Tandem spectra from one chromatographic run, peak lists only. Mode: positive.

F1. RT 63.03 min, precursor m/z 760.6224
BEGIN PEAKS
[184.0118,0.38]
[364.2997,0.18]
[365.2930,0.21]
[392.3304,0.19]
[393.3271,0.27]
[420.3371,0.21]
[421.3309,0.33]
[422.3401,0.18]
[619.6380,1.00]
[742.6547,0.19]
END PEAKS

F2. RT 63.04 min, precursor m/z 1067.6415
BEGIN PEAKS
[787.3303,0.19]
[843.3931,0.89]
[899.4557,1.00]
[955.5182,0.96]
[1011.5811,0.16]
END PEAKS

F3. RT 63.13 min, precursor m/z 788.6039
BEGIN PEAKS
[183.9942,1.00]
[603.5825,0.11]
[646.6777,0.04]
[647.6700,0.33]
END PEAKS

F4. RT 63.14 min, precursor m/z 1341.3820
BEGIN PEAKS
[712.2618,0.30]
[732.4727,0.36]
[802.7145,0.35]
[1027.9596,0.36]
[1253.0918,1.00]
[1267.3929,0.35]
[1281.0693,0.40]
[1323.3490,0.93]
[1325.2437,0.79]
[1326.3906,0.33]
END PEAKS

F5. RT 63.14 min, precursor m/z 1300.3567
BEGIN PEAKS
[120.8432,0.70]
[174.1658,0.71]
[184.0686,0.91]
[192.9848,0.74]
[224.0908,0.71]
[306.2536,0.71]
[350.9759,0.81]
[747.2476,1.00]
[881.3531,0.79]
[1222.0504,0.89]
END PEAKS

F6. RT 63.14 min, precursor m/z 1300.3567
BEGIN PEAKS
[1265.3208,1.00]
[1280.4973,0.58]
END PEAKS

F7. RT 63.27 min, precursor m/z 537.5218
BEGIN PEAKS
[127.0332,0.15]
[141.0444,0.20]
[155.0790,0.25]
[169.1033,0.21]
[225.1826,0.36]
[239.1985,0.19]
[263.2867,0.29]
[281.2119,1.00]
[297.2824,0.45]
[519.5988,0.16]
END PEAKS

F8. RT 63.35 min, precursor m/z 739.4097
BEGIN PEAKS
[339.9967,0.24]
[347.4087,0.30]
[365.3814,1.00]
[593.6169,0.06]
[615.6901,0.07]
[619.6581,0.19]
[640.7421,0.07]
[641.6411,0.10]
[721.0411,0.06]
[722.2499,0.36]
END PEAKS

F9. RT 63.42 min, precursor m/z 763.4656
BEGIN PEAKS
[184.0033,0.27]
[322.0103,0.23]
[389.4402,0.42]
[407.4354,1.00]
[620.6743,0.05]
[621.7049,0.24]
[622.6945,0.11]
[639.6546,0.06]
[665.6437,0.06]
[746.2684,0.23]
END PEAKS

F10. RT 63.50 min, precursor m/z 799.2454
BEGIN PEAKS
[124.9998,0.04]
[146.9817,0.22]
[184.0732,1.00]
[185.0768,0.09]
[593.5858,0.09]
[594.5901,0.04]
[615.5670,0.04]
[739.5601,0.12]
[740.5633,0.05]
END PEAKS

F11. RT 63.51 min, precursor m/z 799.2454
BEGIN PEAKS
[184.0239,0.12]
[615.7318,0.03]
[657.7193,0.04]
[739.6857,1.00]
[740.6926,0.41]
END PEAKS

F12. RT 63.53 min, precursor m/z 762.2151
BEGIN PEAKS
[149.0448,0.14]
[184.0731,1.00]
[185.0769,0.14]
[281.0509,0.12]
[282.0518,0.08]
[283.0479,0.14]
[301.0589,0.09]
[343.0149,0.12]
[357.0671,0.08]
[417.0340,0.08]
END PEAKS

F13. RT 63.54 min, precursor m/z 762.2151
BEGIN PEAKS
[184.0000,0.83]
[281.0367,0.69]
[282.0482,0.60]
[283.0386,1.00]
[431.1319,0.56]
[433.1201,0.37]
[505.1846,0.96]
[506.2079,0.70]
[507.1422,1.00]
[620.6829,0.97]
END PEAKS

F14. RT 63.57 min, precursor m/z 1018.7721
BEGIN PEAKS
[496.7320,0.16]
[522.6994,0.22]
[676.8326,0.21]
[838.6849,0.25]
[856.6379,0.48]
[894.7690,0.16]
[958.8259,0.27]
[960.7678,0.83]
[962.6506,0.16]
[1000.9864,1.00]
END PEAKS

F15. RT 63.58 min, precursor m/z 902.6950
BEGIN PEAKS
[184.0092,1.00]
[520.5629,0.04]
[592.6201,0.07]
[719.6812,0.04]
[761.7761,0.32]
[842.0120,0.08]
[842.7494,0.51]
[843.7467,0.27]
[884.8557,0.07]
END PEAKS

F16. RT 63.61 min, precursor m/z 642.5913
BEGIN PEAKS
[264.2688,0.20]
[278.2838,0.16]
[284.2999,0.05]
[285.3007,0.09]
[292.2996,0.12]
[355.2834,0.07]
[369.3007,0.11]
[383.3162,0.09]
[537.4893,0.07]
[624.6190,1.00]
END PEAKS

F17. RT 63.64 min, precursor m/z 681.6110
BEGIN PEAKS
[293.1805,0.10]
[311.2972,0.16]
[341.3078,0.17]
[385.3372,0.06]
[537.6342,0.06]
[621.5339,0.08]
[623.7026,0.08]
[625.5109,0.12]
[663.6326,1.00]
[664.6653,0.25]
END PEAKS

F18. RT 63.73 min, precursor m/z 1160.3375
BEGIN PEAKS
[355.0002,0.43]
[371.1077,0.20]
[372.3469,0.36]
[429.1228,1.00]
[430.1604,0.32]
[551.9655,0.25]
[831.6158,0.22]
[1111.8206,0.69]
[1112.4542,0.85]
[1126.3411,0.29]
END PEAKS

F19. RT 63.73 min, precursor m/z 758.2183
BEGIN PEAKS
[149.0448,0.62]
[184.0732,0.68]
[221.0843,0.53]
[281.0510,1.00]
[299.0613,0.63]
[339.2894,0.48]
[341.0175,0.74]
[359.0283,0.46]
[367.3202,0.43]
[415.0365,0.52]
END PEAKS

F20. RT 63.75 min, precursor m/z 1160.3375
BEGIN PEAKS
[355.0838,0.48]
[429.1197,0.48]
[877.8561,0.11]
[889.3027,0.11]
[1067.7307,0.13]
[1100.7888,0.11]
[1109.4648,0.16]
[1111.1675,1.00]
[1125.2556,0.18]
[1142.0323,0.30]
END PEAKS

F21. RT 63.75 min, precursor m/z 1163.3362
BEGIN PEAKS
[342.2000,0.23]
[355.1636,0.33]
[431.0846,0.17]
[829.7861,0.17]
[1059.5499,0.25]
[1074.9163,0.32]
[1097.8876,0.20]
[1114.3270,1.00]
[1120.0531,0.18]
[1128.0563,0.28]
END PEAKS

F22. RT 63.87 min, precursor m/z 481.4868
BEGIN PEAKS
[424.8216,0.03]
[425.9349,1.00]
[427.4547,0.56]
END PEAKS

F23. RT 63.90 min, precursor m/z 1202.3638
BEGIN PEAKS
[531.5814,0.43]
[597.3484,0.51]
[985.8020,0.47]
[1040.8790,0.87]
[1115.3250,0.83]
[1143.7289,0.70]
[1144.9644,0.46]
[1167.1975,0.41]
[1184.9414,1.00]
[1185.9471,0.62]
END PEAKS

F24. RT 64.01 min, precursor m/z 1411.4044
BEGIN PEAKS
[792.4556,0.69]
[820.6504,0.74]
[845.1632,1.00]
[900.9033,0.48]
[985.1489,0.75]
[1099.0422,0.65]
[1348.0596,0.73]
[1368.2214,0.53]
[1381.5515,0.51]
[1394.1873,0.53]
END PEAKS

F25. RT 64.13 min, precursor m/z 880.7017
BEGIN PEAKS
[184.0145,1.00]
[185.0286,0.21]
[186.0365,0.06]
[697.7818,0.03]
[739.7569,0.10]
[798.8227,0.04]
[820.7530,0.09]
[821.7438,0.14]
[837.7103,0.04]
[862.8272,0.06]
END PEAKS

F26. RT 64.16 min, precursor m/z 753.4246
BEGIN PEAKS
[340.0336,0.20]
[361.3986,0.35]
[379.3842,1.00]
[735.7604,0.07]
[736.4836,0.20]
END PEAKS

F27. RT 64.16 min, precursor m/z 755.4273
BEGIN PEAKS
[340.0487,0.16]
[341.0092,0.05]
[342.0376,0.20]
[361.4141,0.38]
[379.3851,1.00]
[380.3995,0.44]
[381.4228,0.65]
[695.7318,0.09]
[736.8031,0.05]
[738.2334,0.56]
END PEAKS

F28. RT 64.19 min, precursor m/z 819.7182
BEGIN PEAKS
[184.0003,1.00]
[184.9836,0.26]
[185.9886,0.09]
[801.8020,0.13]
END PEAKS

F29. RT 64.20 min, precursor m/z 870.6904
BEGIN PEAKS
[183.9519,1.00]
[606.4442,0.03]
[685.5974,0.04]
[810.6662,0.11]
[811.6634,0.07]
[827.6871,0.04]
[852.8133,0.04]
END PEAKS

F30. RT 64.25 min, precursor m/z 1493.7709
BEGIN PEAKS
[621.4184,0.35]
[746.7549,0.43]
[847.6316,0.21]
[873.6501,0.45]
[889.3439,0.22]
[891.5548,1.00]
[893.6501,0.37]
[894.4742,0.26]
[921.8025,0.44]
[1476.1976,0.40]
END PEAKS

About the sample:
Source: Homo sapiens
Acquired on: LTQ Orbitrap Velos
Preparation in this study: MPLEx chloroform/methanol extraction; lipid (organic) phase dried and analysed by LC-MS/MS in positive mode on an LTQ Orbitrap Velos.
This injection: time: 3 hours; material: Calu-3 2B4 cells; treatment: mock infection; method: lipidomics, positive mode
Data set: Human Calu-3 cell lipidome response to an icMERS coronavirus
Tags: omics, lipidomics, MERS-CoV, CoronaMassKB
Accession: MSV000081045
